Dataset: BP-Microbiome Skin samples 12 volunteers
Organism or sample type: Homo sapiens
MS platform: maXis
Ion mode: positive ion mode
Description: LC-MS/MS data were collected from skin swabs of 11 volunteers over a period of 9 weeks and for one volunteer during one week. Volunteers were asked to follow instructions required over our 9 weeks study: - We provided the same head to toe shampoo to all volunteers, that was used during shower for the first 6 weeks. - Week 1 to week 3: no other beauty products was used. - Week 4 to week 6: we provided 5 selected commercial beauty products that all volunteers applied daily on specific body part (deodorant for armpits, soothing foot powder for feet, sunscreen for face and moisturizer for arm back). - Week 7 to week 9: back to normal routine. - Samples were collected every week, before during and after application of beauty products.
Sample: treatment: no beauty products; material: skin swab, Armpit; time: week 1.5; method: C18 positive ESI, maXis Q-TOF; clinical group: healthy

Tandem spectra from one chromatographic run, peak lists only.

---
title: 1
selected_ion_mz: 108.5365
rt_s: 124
mz: [97.949, 98.511, 108.538]
relInt: [17, 100, 37]

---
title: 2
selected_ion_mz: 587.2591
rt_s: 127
mz: [183.046, 184.859, 201.059, 203.034, 205.053, 217.020, 219.066, 272.091, 282.064, 297.141, 313.115, 331.094, 373.102, 415.116, 438.244, 450.170, 573.297, 587.261]
relInt: [20, 27, 32, 39, 23, 23, 33, 20, 35, 49, 53, 24, 24, 27, 20, 25, 22, 100]

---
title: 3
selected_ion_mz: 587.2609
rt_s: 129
mz: [123.053, 201.062, 201.107, 203.031, 243.072, 249.009, 251.065, 269.076, 279.074, 297.154, 329.120, 343.301, 364.111, 372.113, 450.174, 450.204, 564.119, 587.260]
relInt: [41, 37, 39, 63, 39, 37, 42, 37, 42, 52, 39, 39, 59, 37, 50, 42, 37, 100]

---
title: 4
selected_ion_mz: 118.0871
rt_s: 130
mz: [118.087, 118.109, 118.451]
relInt: [100, 24, 5]

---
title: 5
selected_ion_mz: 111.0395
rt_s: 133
mz: [77.998, 88.026, 99.015, 100.031, 108.020]
relInt: [44, 83, 87, 84, 100]

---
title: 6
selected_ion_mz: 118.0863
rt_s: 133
mz: [116.969, 118.085]
relInt: [15, 100]

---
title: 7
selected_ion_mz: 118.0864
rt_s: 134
mz: [116.971, 118.086, 118.105]
relInt: [39, 100, 27]

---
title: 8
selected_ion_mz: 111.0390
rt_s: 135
mz: [79.020, 89.502, 98.513, 99.014, 99.533, 105.017, 107.517, 108.533]
relInt: [48, 55, 100, 45, 37, 52, 49, 42]

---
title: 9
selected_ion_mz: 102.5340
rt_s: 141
mz: [84.959, 88.022, 97.028]
relInt: [43, 100, 34]

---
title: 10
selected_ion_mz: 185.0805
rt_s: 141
mz: [93.073, 94.863, 95.084, 98.972, 125.035, 143.996, 144.995, 149.903, 151.073, 153.055, 155.970, 161.970, 185.084]
relInt: [54, 15, 33, 51, 37, 51, 33, 6, 49, 58, 12, 76, 100]

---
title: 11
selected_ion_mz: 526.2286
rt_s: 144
mz: [153.069, 195.102, 211.078, 225.100, 237.029, 237.090, 242.075, 250.093, 253.095, 267.126, 271.118, 275.105, 307.036, 309.113, 311.132, 314.067, 347.144, 348.150]
relInt: [31, 32, 83, 29, 33, 30, 29, 34, 31, 41, 35, 29, 27, 36, 33, 28, 100, 29]

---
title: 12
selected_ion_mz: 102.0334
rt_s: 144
mz: [88.021, 88.093, 97.031]
relInt: [100, 12, 57]

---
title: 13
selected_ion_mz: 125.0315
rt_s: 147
mz: [107.084, 125.033]
relInt: [58, 100]

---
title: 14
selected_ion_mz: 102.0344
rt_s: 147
mz: [79.020, 88.025, 97.029, 98.988, 102.035]
relInt: [92, 71, 100, 8, 68]

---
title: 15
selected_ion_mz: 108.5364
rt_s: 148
mz: [96.009, 98.417, 98.510, 98.690, 99.531]
relInt: [33, 19, 100, 19, 28]

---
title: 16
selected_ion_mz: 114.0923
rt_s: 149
mz: [113.028, 113.525, 113.860, 114.093, 114.225, 114.514]
relInt: [23, 8, 39, 100, 20, 10]

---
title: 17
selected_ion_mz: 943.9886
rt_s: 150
mz: [237.106, 271.072, 281.140, 291.073, 291.097, 356.974, 380.179, 382.835, 410.192, 442.963, 481.188, 482.934, 566.832, 637.171, 772.317, 899.129, 942.389, 943.996]
relInt: [15, 19, 18, 17, 12, 11, 11, 12, 12, 13, 12, 12, 14, 15, 11, 13, 12, 100]

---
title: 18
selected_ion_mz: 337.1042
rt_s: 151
mz: [208.860, 217.131, 267.192, 289.119, 293.037]
relInt: [89, 100, 15, 89, 69]

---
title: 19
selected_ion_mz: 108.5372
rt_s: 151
mz: [80.119, 97.516, 98.513, 98.903]
relInt: [5, 17, 100, 6]

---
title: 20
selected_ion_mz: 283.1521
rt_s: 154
mz: [138.990, 140.073, 154.091, 171.133, 211.106, 225.113, 230.884, 241.018, 265.143, 266.250, 268.121, 283.150]
relInt: [26, 28, 31, 19, 6, 32, 21, 18, 58, 20, 23, 100]

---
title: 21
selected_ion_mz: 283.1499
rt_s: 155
mz: [141.053, 149.098, 160.085, 170.084, 173.076, 220.926, 231.047, 234.067, 242.069, 248.138, 251.080, 255.078, 261.047, 265.138, 266.075, 267.162, 268.076, 283.151]
relInt: [51, 41, 40, 51, 35, 48, 36, 49, 58, 51, 49, 29, 70, 28, 30, 54, 31, 100]

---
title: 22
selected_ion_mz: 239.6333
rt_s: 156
mz: [85.030, 99.077, 139.108, 144.008, 151.156, 193.117, 195.097, 199.975, 223.118]
relInt: [100, 78, 47, 81, 66, 40, 66, 71, 69]

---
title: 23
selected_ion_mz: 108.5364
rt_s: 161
mz: [87.005, 97.516, 98.511, 104.017]
relInt: [64, 73, 100, 26]

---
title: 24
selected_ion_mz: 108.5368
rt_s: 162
mz: [87.002, 96.010, 97.347, 97.516, 98.514, 108.536]
relInt: [44, 40, 23, 37, 100, 28]

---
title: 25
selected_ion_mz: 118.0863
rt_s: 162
mz: [117.055, 118.066, 118.087]
relInt: [28, 29, 100]

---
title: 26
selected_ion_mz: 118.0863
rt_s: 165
mz: [103.498, 118.085]
relInt: [6, 100]

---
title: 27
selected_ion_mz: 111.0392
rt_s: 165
mz: [87.003, 88.022, 92.986, 96.007, 97.030, 99.009, 99.030, 102.029, 107.921, 108.960]
relInt: [39, 100, 69, 60, 63, 60, 49, 79, 49, 47]

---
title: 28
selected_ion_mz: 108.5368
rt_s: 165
mz: [86.957, 87.007, 87.183, 89.432, 95.260, 97.515, 98.512, 99.632]
relInt: [5, 11, 27, 11, 11, 18, 100, 3]

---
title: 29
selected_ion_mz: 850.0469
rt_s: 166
mz: [164.956, 232.928, 264.925, 319.786, 368.983, 433.943, 514.896, 563.974, 578.105, 605.233, 608.982, 637.984, 675.981, 724.492, 804.072, 808.001, 809.001, 850.046]
relInt: [21, 24, 23, 28, 21, 21, 22, 24, 19, 19, 29, 29, 39, 24, 19, 100, 39, 34]

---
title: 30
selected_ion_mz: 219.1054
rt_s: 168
mz: [90.975, 109.064, 120.987, 141.070, 163.067, 174.069, 179.016, 183.098, 189.085, 192.113, 194.811, 196.081, 201.107, 201.127, 219.104]
relInt: [17, 37, 30, 31, 34, 28, 12, 23, 32, 30, 24, 34, 63, 23, 100]
